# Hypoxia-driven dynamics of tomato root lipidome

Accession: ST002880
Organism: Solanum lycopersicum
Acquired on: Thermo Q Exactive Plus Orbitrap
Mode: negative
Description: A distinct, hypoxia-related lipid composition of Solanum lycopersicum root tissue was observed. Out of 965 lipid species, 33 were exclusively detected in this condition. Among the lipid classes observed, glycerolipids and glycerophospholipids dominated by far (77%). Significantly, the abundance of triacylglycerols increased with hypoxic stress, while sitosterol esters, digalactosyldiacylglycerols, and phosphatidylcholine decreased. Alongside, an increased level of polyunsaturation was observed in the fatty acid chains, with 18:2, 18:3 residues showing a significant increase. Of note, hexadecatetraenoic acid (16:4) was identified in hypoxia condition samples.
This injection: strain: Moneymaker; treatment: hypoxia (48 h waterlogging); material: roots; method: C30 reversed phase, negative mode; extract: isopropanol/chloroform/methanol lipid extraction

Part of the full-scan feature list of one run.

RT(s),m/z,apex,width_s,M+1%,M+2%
1293,160.9173,2.0e5,6,-,-
1293,213.9102,1.7e5,25,12,-
1293,916.7101,1.4e5,14,-,-
1293,134.8934,4.4e5,8,-,-
1293,200.8583,1.4e5,14,-,-
1293,112.9464,1.4e5,2,-,-
1293,136.8904,1.4e5,13,-,-
1293,134.9206,8.4e4,13,-,-
1293,102.9305,5.4e4,14,-,-
1294,118.9229,2.6e5,15,-,-
1294,113.0233,2.0e5,13,-,-
1294,158.9897,1.0e5,17,-,-
1294,214.9088,5.6e4,25,-,-
1294,135.8936,5.6e4,12,-,-
1294,142.9279,3.1e5,25,-,-
1294,146.9206,1.3e5,14,-,-
1294,917.7135,7.2e4,14,37,-
1294,227.9815,5.6e4,24,-,-
1295,114.9327,2.2e5,26,-,-
1295,664.6235,8.2e4,6,-,-
1295,118.9352,8.1e4,16,-,-
1295,101.9227,5.8e4,25,-,-
1295,112.9449,1.6e5,6,-,-
1295,810.5562,8.3e4,7,67,29
1296,145.9301,1.2e5,29,-,-
1296,100.9245,2.1e5,13,-,-
1296,826.6132,1.6e5,10,-,-
1296,118.9255,1.4e5,25,-,-
1296,261.9142,9.3e4,56,-,-
1296,727.6211,7.0e4,9,45,-
1297,101.9323,2.0e5,21,-,-
1297,131.9144,1.4e5,26,-,-
1297,130.9278,1.4e5,20,-,-
1297,210.9159,9.3e4,25,-,-
1297,176.9124,6.2e4,9,-,-
1298,112.9803,1.7e5,10,-,-
1300,157.0496,7.9e4,1169,-,-
1300,870.6568,6.5e4,9,32,-
1301,898.6547,1.9e5,9,58,19
1302,728.6422,1.0e5,8,57,-
1302,127.0388,6.2e4,8,-,-
1302,881.6517,2.8e5,9,63,20
1302,869.6518,1.0e5,9,-,-
1303,138.0185,1.5e5,110,-,-
1303,113.0236,1.5e5,2,-,-
1303,842.6191,6.4e4,8,-,-
1305,112.9800,1.5e5,3,-,-
1306,294.9503,7.7e4,14,14,-
1307,112.9448,1.6e5,7,-,-
1307,162.8924,9.4e4,51,-,-
1309,113.0227,2.1e5,5,-,-
1310,740.6417,1.3e5,8,50,15
1311,800.6180,2.2e5,8,47,13
1311,808.6289,1.7e5,7,-,-
1311,854.6188,9.3e4,7,63,20
1313,112.9800,2.0e5,10,-,-
1313,809.6321,8.3e4,9,-,-
1313,146.9223,1.2e5,30,-,-
1313,180.9723,8.2e4,52,-,-
1316,158.9898,1.1e5,12,-,-
1317,248.9603,3.0e5,19,-,-
1317,112.9455,1.9e5,15,-,-
1317,916.6926,1.5e5,11,26,-
1317,127.0387,6.0e4,10,-,-
1318,112.9803,1.9e5,9,-,-
1319,113.0225,2.1e5,6,-,-
1319,257.9085,5.8e4,23,-,-
1319,288.8650,5.5e4,37,-,-
1320,190.8876,8.8e4,22,-,-
1320,222.8778,3.3e5,22,-,-
1320,220.8771,2.3e5,31,-,-
1320,216.8792,2.0e5,21,-,-
1320,224.8799,1.3e5,21,-,-
1320,218.8775,1.1e5,21,-,-
1320,290.8658,7.6e4,31,-,-
1320,184.8890,6.2e4,21,-,-
1321,221.8784,1.2e5,23,-,-
1321,158.9897,9.6e4,13,-,-
1322,219.8782,2.1e5,22,-,-
1322,336.8558,1.1e5,17,-,-
1322,197.9625,9.2e4,22,-,-
1322,334.8547,6.9e4,18,-,-
1322,333.8560,6.2e4,18,-,-
1322,119.1065,5.6e4,88,-,-
1323,134.8934,2.9e5,15,-,-
1323,112.9803,1.9e5,13,-,-
1323,187.8880,7.1e4,20,-,-
1323,212.8491,6.0e4,10,-,-
1324,113.0238,1.8e5,6,-,-
1324,134.8938,2.6e5,3,-,-
1324,112.9460,1.7e5,6,-,-
1326,826.6330,8.7e4,10,49,15
1326,147.9201,8.3e4,184,-,-
1326,843.6358,6.3e4,9,-,-
1326,900.7148,6.2e4,8,-,-
1326,127.0387,5.5e4,2,-,-
1327,586.5289,1.1e5,11,-,-
1327,895.6676,1.0e5,8,-,-
1328,112.9803,1.9e5,18,-,-
1329,585.5255,2.7e5,11,-,-
1329,113.0228,2.0e5,6,-,-
1329,160.9782,1.1e5,19,-,-
1329,896.6709,8.5e4,8,-,-
1329,113.9249,3.0e5,14,-,-
1329,127.0386,5.7e4,2,-,-
1330,694.6360,2.6e5,7,55,11
1330,762.6235,6.6e4,8,38,-
1331,145.9301,1.1e5,22,-,-
1331,294.9504,8.5e4,19,-,-
1331,930.7254,5.8e4,9,59,-
1332,114.9327,2.3e5,7,-,-
1332,160.9174,2.2e5,18,-,-
1332,113.0232,2.0e5,5,-,-
1332,259.9007,7.7e4,18,-,-
1332,188.8871,6.6e4,22,-,-
1333,258.9008,3.3e5,18,-,-
1333,213.9102,1.8e5,19,11,-
1333,271.0161,1.4e5,33,-,-
1333,210.9159,1.1e5,19,-,-
1333,136.8904,9.4e4,17,-,-
1333,668.6204,6.8e4,7,44,-
1333,159.8929,6.0e4,23,-,-
1333,214.9088,5.6e4,18,-,-
1334,113.9249,3.4e5,6,-,-
1334,134.8935,3.0e5,7,-,-
1334,117.9177,2.0e5,8,-,-
1334,101.9323,1.8e5,6,-,-
1334,200.8582,1.3e5,18,-,-
1334,134.9206,7.6e4,17,-,-
1334,127.0388,5.6e4,9,-,-
1335,149.9358,3.7e5,111,-,-
1335,724.6467,3.4e5,6,52,14
1335,838.6310,2.3e5,7,58,18
1335,100.9245,1.9e5,19,9,-
1335,112.9457,1.5e5,11,-,-
1335,792.6340,1.4e5,5,48,12
1335,100.9447,5.5e4,13,-,-
1337,113.0240,7.1e4,1,-,-
1339,228.9055,1.4e5,26,-,-
1341,112.9802,7.2e4,5,-,-
1342,113.0222,6.2e4,2,-,-
1345,898.6995,5.5e4,9,-,-
1346,112.9801,6.7e4,6,-,-
1347,883.6672,3.0e5,10,61,18
1349,116.9272,4.4e5,4,-,-
1349,113.9875,2.4e5,5,-,-
1350,113.0222,7.6e4,5,-,-
1354,712.6465,2.8e5,9,46,15
1354,637.5568,7.9e4,11,52,18
1354,585.5255,6.4e4,16,-,-
1356,113.0229,1.7e5,5,-,-
1356,780.6341,1.0e5,7,47,-
1357,112.9800,1.5e5,11,-,-
1358,112.9457,1.6e5,5,-,-
1359,134.8934,3.4e5,6,-,-
1359,121.0282,1.8e5,36,-,-
1359,127.0387,6.6e4,11,-,-
1360,113.9249,3.3e5,8,-,-
1360,133.9223,2.8e5,7,-,-
1360,112.9447,1.6e5,6,-,-
1360,212.8490,6.0e4,23,-,-
1362,112.9800,2.0e5,8,-,-
1363,112.9895,8.9e4,28,-,-
1364,134.8934,3.7e5,11,-,-
1364,133.9223,3.1e5,7,-,-
1364,127.0387,6.1e4,2,-,-
1364,156.9800,5.1e5,27,-,-
1364,189.9204,3.3e5,27,-,-
1364,792.6338,2.7e5,8,42,16
1364,838.6237,1.9e5,9,57,-
1364,271.0161,1.9e5,26,-,-
1364,112.9875,1.8e5,31,-,-
1364,871.6668,1.2e5,9,76,19
1364,677.5518,5.6e4,5,58,-
1365,317.0059,7.6e4,24,-,-
1366,115.9149,5.5e4,2,-,-
1366,112.9449,1.6e5,7,-,-
1366,227.9815,9.1e4,24,-,-
1366,434.3722,6.9e4,21,-,-
1368,112.9805,1.8e5,9,-,-
1368,197.9625,1.1e5,27,-,-
1370,160.9728,2.7e5,27,-,-
1370,160.8916,7.3e4,25,-,-
1370,184.8890,6.9e4,23,-,-
1370,127.0387,6.9e4,5,-,-
1371,113.9249,4.2e5,18,-,-
1371,149.9358,3.9e5,23,-,-
1371,222.8778,3.7e5,23,-,-
1371,133.9223,3.4e5,8,-,-
1371,213.9102,2.4e5,25,13,-
1371,113.0234,2.0e5,6,-,-
1371,294.9503,1.2e5,27,-,-
1371,845.6519,1.1e5,10,50,-
1371,330.8570,6.8e4,21,-,-
1371,329.9017,5.6e4,23,-,-
1371,159.0390,5.4e4,14,-,-
1372,160.9173,2.8e5,25,-,-
1372,114.9327,2.6e5,25,-,-
1372,220.8770,2.4e5,23,-,-
1372,433.3688,1.9e5,27,-,-
